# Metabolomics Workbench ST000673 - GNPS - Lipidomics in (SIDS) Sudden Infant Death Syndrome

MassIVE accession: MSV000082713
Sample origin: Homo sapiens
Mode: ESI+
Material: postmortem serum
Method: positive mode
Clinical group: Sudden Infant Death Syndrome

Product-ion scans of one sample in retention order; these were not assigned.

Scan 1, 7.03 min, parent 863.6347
184.074=11.8,
185.075=1.7,
762.574=0.7,
762.596=1.5,
763.600=0.5,
790.616=0.9,
806.568=1.5,
807.576=16.4,
863.635=100.0

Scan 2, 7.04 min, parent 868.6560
184.074=10.2,
810.601=100.0,
868.653=22.7

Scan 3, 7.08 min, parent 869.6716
184.074=16.1,
786.599=100.0,
810.604=5.8,
811.602=73.0

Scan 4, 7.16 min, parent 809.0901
146.981=14.4,
184.073=30.5,
603.536=22.2,
604.538=11.3,
625.513=100.0,
626.520=64.4,
749.509=88.1,
750.511=97.1,
786.603=12.2,
787.600=8.9,
788.609=7.1,
809.082=26.3

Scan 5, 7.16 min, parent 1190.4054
184.074=7.6,
749.511=6.6,
760.584=2.2,
782.566=2.4,
786.600=78.2,
787.602=4.9,
808.583=100.0,
809.586=14.2,
810.591=4.3,
812.609=2.3,
833.585=2.7

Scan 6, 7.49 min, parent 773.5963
184.073=100.0,
185.078=13.0,
601.519=7.0,
632.568=36.2,
725.511=12.7,
762.600=77.9,
763.605=5.5

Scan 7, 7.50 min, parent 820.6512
184.074=14.1,
762.601=100.0

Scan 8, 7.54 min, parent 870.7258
184.074=14.2,
810.591=10.5,
811.661=3.6,
812.643=100.0,
870.721=5.8

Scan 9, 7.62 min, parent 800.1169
86.098=2.1,
124.996=2.4,
146.979=2.5,
184.073=100.0,
185.079=6.4,
627.525=6.8,
628.540=9.1,
751.509=3.8,
751.544=5.2,
752.527=10.8,
762.610=2.0,
782.655=4.6,
785.591=2.1,
787.635=3.1,
788.610=85.8,
789.620=65.7,
790.618=3.9,
794.592=2.1

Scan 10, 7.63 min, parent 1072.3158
221.087=0.7,
223.063=0.9,
267.004=0.9,
281.053=4.4,
295.109=0.7,
297.080=1.0,
341.018=3.6,
355.070=14.7,
371.102=15.3,
415.028=0.7,
429.088=8.6,
445.121=11.0,
503.108=5.3,
519.143=1.3,
577.113=1.4,
1037.267=7.1,
1072.303=100.0

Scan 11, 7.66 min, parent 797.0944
124.998=3.3,
146.982=4.3,
184.073=100.0,
185.077=6.6,
613.575=10.2,
616.619=4.2,
724.566=4.9,
736.533=3.9,
737.565=24.1,
751.522=3.0,
762.573=2.8,
778.642=3.4,
779.653=7.6,
781.586=2.5,
782.550=8.8,
782.581=11.5,
783.571=11.6,
783.636=11.1,
784.575=8.9,
784.600=4.7,
785.579=10.8,
786.597=2.8,
786.618=5.9,
788.622=46.0,
789.609=2.9,
789.644=2.9,
790.636=2.3,
797.087=18.3

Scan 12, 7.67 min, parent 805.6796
143.154=3.7,
184.073=20.7,
385.268=0.6,
386.277=0.6,
622.476=0.7,
622.496=0.8,
622.612=0.5,
641.516=0.7,
643.633=0.7,
746.479=1.8,
746.600=1.1,
747.607=4.6,
763.575=0.5,
788.592=0.6,
788.626=0.9,
789.626=0.8,
799.692=0.8,
800.658=0.9,
800.688=0.5,
803.112=0.5,
805.679=100.0

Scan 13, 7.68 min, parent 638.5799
283.264=5.7,
311.293=5.8,
337.274=8.4,
338.277=18.4,
339.285=23.0,
340.293=19.4,
341.295=13.7,
601.520=1.9,
602.513=2.1,
603.527=69.8,
621.313=1.9,
621.537=17.7,
638.586=100.0

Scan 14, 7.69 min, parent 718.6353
55.057=0.5,
83.088=0.8,
100.112=19.5,
184.073=13.7,
185.079=0.6,
320.201=0.5,
321.216=0.6,
478.331=0.7,
577.522=2.6,
603.533=4.0,
611.262=1.1,
658.476=1.0,
701.492=0.8,
718.628=100.0

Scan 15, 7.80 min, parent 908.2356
207.030=1.0,
223.065=1.2,
266.996=2.9,
281.049=5.9,
297.088=2.2,
299.057=1.0,
341.018=6.4,
355.070=21.8,
371.100=21.9,
415.042=0.7,
429.088=8.7,
445.124=13.3,
447.103=0.7,
503.097=2.1,
519.138=3.1,
521.112=0.8,
784.564=1.1,
810.606=2.2,
823.681=1.0,
835.650=0.5,
848.499=0.5,
848.547=1.4,
849.679=0.5,
850.652=0.9,
852.574=0.5,
877.020=0.5,
878.078=0.5,
908.237=100.0

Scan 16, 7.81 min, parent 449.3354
59.064=72.7,
162.952=2.8,
350.345=3.6,
368.360=1.9,
410.301=1.5,
419.316=13.8,
449.341=100.0

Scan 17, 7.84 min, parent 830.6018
59.067=2.2,
184.074=13.1,
185.072=1.4,
385.275=11.8,
446.321=2.2,
446.350=5.4,
491.371=1.2,
508.287=1.2,
605.606=3.4,
647.490=2.2,
647.506=2.1,
650.631=3.1,
689.600=1.6,
760.592=1.4,
764.603=1.4,
767.642=3.8,
771.477=1.7,
771.505=2.4,
772.617=17.8,
787.527=1.9,
812.586=1.0,
821.627=1.0,
822.629=1.5,
824.529=4.6,
824.567=2.5,
825.554=4.4,
825.677=2.7,
830.592=100.0

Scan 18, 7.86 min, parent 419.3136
57.073=1.5,
57.078=1.5,
71.088=1.7,
85.103=1.9,
95.086=1.3,
127.145=11.6,
149.023=21.5,
162.950=2.6,
167.027=0.9,
275.161=5.7,
293.175=4.7,
304.128=1.2,
359.262=3.9,
419.316=100.0

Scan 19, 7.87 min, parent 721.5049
59.063=3.8,
184.074=4.1,
185.074=0.6,
579.544=0.8,
580.541=23.7,
606.559=0.5,
721.504=100.0

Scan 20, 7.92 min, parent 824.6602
184.073=16.0,
579.538=0.6,
652.599=2.1,
776.596=4.3,
813.682=15.8,
814.692=1.2,
824.649=100.0

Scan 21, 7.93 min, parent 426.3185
104.111=0.7,
118.926=1.4,
162.945=13.7,
184.079=1.5,
222.020=5.5,
240.029=1.3,
264.268=14.8,
283.124=1.1,
285.683=1.8,
404.320=0.9,
409.157=1.8,
409.343=5.3,
411.314=0.7,
417.312=18.4,
426.319=100.0

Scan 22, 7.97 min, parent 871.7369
184.073=14.9,
813.683=100.0,
871.737=14.8

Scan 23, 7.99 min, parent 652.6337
59.063=10.2,
239.239=1.1,
245.224=1.2,
263.237=4.3,
297.275=3.6,
311.296=3.8,
337.274=1.1,
339.298=1.3,
355.283=32.2,
379.284=31.7,
407.314=4.3,
411.325=1.2,
435.347=8.3,
463.372=2.2,
491.407=1.4,
519.445=6.0,
547.477=2.2,
575.506=17.0,
576.568=2.1,
603.607=0.7,
616.584=0.7,
617.546=1.1,
617.604=0.9,
617.616=1.4,
634.605=1.8,
635.514=1.1,
635.562=0.7,
652.630=100.0

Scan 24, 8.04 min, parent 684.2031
73.047=0.6,
147.063=1.3,
207.034=2.8,
221.085=4.3,
266.997=2.1,
281.054=3.0,
295.107=1.8,
341.018=16.6,
355.069=11.9,
371.090=0.9,
400.986=1.4,
429.088=21.1,
475.005=0.8,
589.142=0.6,
638.165=1.0,
649.610=1.2,
651.151=0.6,
684.201=100.0

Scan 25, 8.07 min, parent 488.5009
85.104=3.8,
89.061=37.3,
107.070=100.0,
133.084=11.6,
275.255=17.0,
289.271=31.1,
303.287=64.2,
359.203=27.2,
453.354=30.5,
471.317=30.1,
471.342=31.1,
471.473=91.1

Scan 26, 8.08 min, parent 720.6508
59.062=2.0,
83.088=1.5,
100.114=23.0,
101.109=1.1,
184.071=8.5,
253.255=1.5,
262.248=2.6,
262.262=2.4,
263.259=2.2,
280.265=3.4,
313.144=2.6,
319.193=1.4,
468.300=1.2,
579.536=49.2,
585.580=5.2,
602.582=2.9,
602.611=1.0,
603.585=16.5,
605.548=3.5,
621.596=4.7,
621.623=1.3,
629.619=1.4,
660.514=1.6,
661.136=1.0,
685.678=1.1,
720.645=100.0

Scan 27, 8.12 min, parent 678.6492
59.063=8.5,
127.114=1.2,
261.225=5.3,
262.257=1.4,
263.239=2.7,
317.250=1.5,
379.282=14.9,
381.300=21.2,
383.317=22.0,
391.281=1.1,
405.293=1.1,
407.315=3.1,
411.342=1.9,
435.340=5.2,
461.360=20.9,
489.394=8.3,
491.416=4.4,
517.428=18.5,
573.495=1.6,
580.529=9.7,
601.522=17.6,
618.179=5.3,
643.533=3.0,
660.630=1.4,
661.520=2.8,
661.533=8.6,
676.453=1.8,
678.646=100.0

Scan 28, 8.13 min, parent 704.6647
59.063=9.3,
184.071=17.2,
185.074=2.8,
264.267=0.6,
503.311=1.4,
563.523=1.9,
628.605=4.0,
628.637=0.7,
704.664=100.0

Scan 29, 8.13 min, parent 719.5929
59.064=29.6,
74.099=5.7,
184.073=47.9,
185.077=6.5,
262.256=25.1,
280.259=4.4,
319.197=11.4,
321.218=7.1,
413.259=9.7,
439.322=6.7,
578.517=6.4,
584.588=3.9,
602.581=100.0,
604.532=38.5,
610.595=7.9,
618.569=9.2,
620.597=48.3,
628.604=27.3,
659.484=4.1,
659.513=17.0

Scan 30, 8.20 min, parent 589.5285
59.063=32.8,
147.115=1.1,
259.240=2.2,
369.355=7.9,
370.355=17.5,
370.373=3.9,
589.535=100.0
